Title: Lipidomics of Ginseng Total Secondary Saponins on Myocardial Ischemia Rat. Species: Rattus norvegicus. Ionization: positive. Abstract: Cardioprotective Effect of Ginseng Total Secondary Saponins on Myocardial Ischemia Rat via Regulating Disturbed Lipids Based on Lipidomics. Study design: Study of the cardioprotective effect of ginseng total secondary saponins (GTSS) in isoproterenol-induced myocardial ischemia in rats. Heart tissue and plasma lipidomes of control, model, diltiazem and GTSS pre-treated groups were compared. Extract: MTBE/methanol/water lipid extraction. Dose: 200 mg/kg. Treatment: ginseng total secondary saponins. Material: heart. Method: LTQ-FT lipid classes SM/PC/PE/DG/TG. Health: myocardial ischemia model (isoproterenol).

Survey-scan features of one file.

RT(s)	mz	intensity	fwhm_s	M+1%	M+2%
510	532.351	1.3e5	5	22	-
510	576.377	1.0e5	5	26	-
510	712.195	9.6e4	17	42	-
510	704.265	8.7e4	18	49	-
510	685.234	1.9e4	20	-	-
510	713.249	1.8e4	11	-	-
510	452.394	1.4e4	5	-	-
510	496.340	1.1e4	6	-	-
511	620.403	8.9e4	7	30	-
511	540.447	5.9e4	7	27	-
511	496.421	4.1e4	5	-	-
511	647.341	1.3e4	8	-	-
512	664.429	7.5e4	7	29	-
512	510.355	6.9e4	7	26	-
512	796.508	1.3e4	6	-	-
513	628.499	2.9e4	6	-	-
513	752.482	2.8e4	7	30	-
514	708.455	5.5e4	7	-	-
514	584.473	3.9e4	7	33	-
514	672.525	2.0e4	7	-	-
514	618.361	1.0e5	7	24	-
514	601.334	7.9e4	7	25	-
514	623.316	4.1e4	7	25	-
514	583.324	2.2e4	7	-	-
514	548.371	2.2e4	6	-	-
514	813.535	1.6e4	7	-	-
517	468.309	4.0e4	7	-	-
517	425.215	2.7e4	25	-	-
517	506.324	9.8e3	8	-	-
518	508.376	3.0e4	7	-	-
518	502.293	9.6e3	12	-	-
521	526.314	8.3e4	8	24	-
521	548.296	1.5e4	7	-	-
522	712.245	3.2e4	24	-	-
523	464.314	9.7e3	6	-	-
527	556.340	2.3e4	7	-	-
535	814.577	2.6e4	29	58	22
535	701.493	2.1e4	27	45	-
535	513.319	1.3e4	5	-	-
536	679.511	2.2e4	8	29	-
536	792.594	1.2e4	12	-	-
537	483.327	1.2e4	6	-	-
538	403.232	1.3e4	7	-	-
541	532.340	1.7e4	6	-	-
542	525.361	1.6e4	6	-	-
542	524.338	1.5e4	11	-	-
544	524.371	2.6e6	6	28	3
544	546.353	2.6e5	7	28	-
544	1047.735	1.7e5	6	54	18
544	1069.717	5.7e4	4	53	-
544	614.340	1.8e4	6	-	-
545	525.391	1.2e4	4	-	-
546	524.347	1.9e4	8	-	-
548	1005.688	1.2e5	6	44	-
549	482.324	1.4e6	6	23	-
549	963.641	3.4e5	5	53	16
552	504.306	1.2e5	7	-	-
554	704.264	1.8e4	11	-	-
555	934.614	4.5e4	6	44	-
556	470.324	9.0e4	6	-	-
556	453.297	7.9e4	6	22	-
556	550.387	3.7e4	5	-	-
557	475.279	3.5e4	5	-	-
560	508.340	2.1e4	7	-	-
560	712.194	1.7e4	14	38	-
560	425.214	1.2e4	7	-	-
564	628.499	1.7e4	6	-	-
565	472.330	1.3e4	5	-	-
566	584.473	2.2e4	6	-	-
568	540.447	3.4e4	6	-	-
568	442.389	1.1e4	8	-	-
569	516.356	2.2e4	5	-	-
570	466.329	1.1e4	5	-	-
571	560.382	1.6e4	5	-	-
572	496.421	3.4e4	7	25	-
572	403.232	2.0e4	5	-	-
572	425.215	1.9e4	18	-	-
572	692.460	1.5e4	6	-	-
572	604.409	1.4e4	6	-	-
572	501.376	1.2e4	6	-	-
572	736.487	1.1e4	4	-	-
572	479.395	1.0e4	7	-	-
573	452.394	2.3e4	6	-	-
573	435.368	1.8e4	5	-	-
573	648.435	1.6e4	7	-	-
573	675.372	1.2e4	3	-	-
575	538.387	3.4e4	7	31	-
576	413.324	2.8e4	5	20	-
576	408.368	2.4e4	5	-	-
576	644.207	2.4e4	35	36	-
579	468.405	1.2e4	6	-	-
580	496.340	3.1e4	6	-	-
582	403.232	1.8e4	11	-	-
584	927.662	1.2e4	9	52	-
588	461.264	9.8e3	4	-	-
591	591.296	1.2e4	5	-	-
591	494.420	9.5e3	7	-	-
592	425.214	2.1e4	12	-	-
592	644.207	1.6e4	12	-	-
600	654.331	4.2e4	6	35	-
